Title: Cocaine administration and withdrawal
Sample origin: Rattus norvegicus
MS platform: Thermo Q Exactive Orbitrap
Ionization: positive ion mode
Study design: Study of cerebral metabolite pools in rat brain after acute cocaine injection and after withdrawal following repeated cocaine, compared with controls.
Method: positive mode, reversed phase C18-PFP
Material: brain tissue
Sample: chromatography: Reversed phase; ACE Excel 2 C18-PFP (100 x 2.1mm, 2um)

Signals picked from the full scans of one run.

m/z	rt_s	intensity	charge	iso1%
206.2	219	4.1e4	-	-
95.1	219	4.5e4	-	-
855.3	219	3.1e4	-	-
817.5	219	3.0e4	-	-
273.2	219	5.2e4	-	-
518.5	219	4.0e4	-	-
938.5	219	3.8e4	-	-
394.2	219	3.6e4	-	-
235.2	220	4.7e4	-	-
952.7	220	4.0e4	-	-
352.3	220	7.9e4	1	26
403.8	220	7.6e4	-	-
704.1	220	3.2e4	-	-
141.2	220	3.1e4	-	-
797.3	220	3.1e4	1	79
460.4	221	7.0e4	1	29
784.4	221	6.3e4	1	31
345.2	221	5.9e4	-	-
384.2	221	3.9e4	-	-
393.4	221	3.7e4	-	-
935.9	221	3.5e4	1	48
941.5	221	3.3e4	1	44
346.2	221	3.3e4	-	-
540.4	221	5.3e4	-	-
834.5	221	2.9e4	-	-
902.3	221	8.5e4	-	-
909.3	221	3.5e4	-	-
443.4	221	3.2e4	-	-
820.1	222	4.9e4	-	-
721.6	222	3.8e4	-	-
787.1	223	4.7e4	-	-
866.8	223	8.2e4	1	31
312.6	223	5.5e4	-	-
805.9	223	4.1e4	-	-
313.8	223	3.2e4	-	-
415.9	224	1.1e5	-	-
866.4	224	7.8e4	-	-
401.2	224	5.8e4	-	-
476.6	224	5.5e4	-	-
416.8	224	5.3e4	-	-
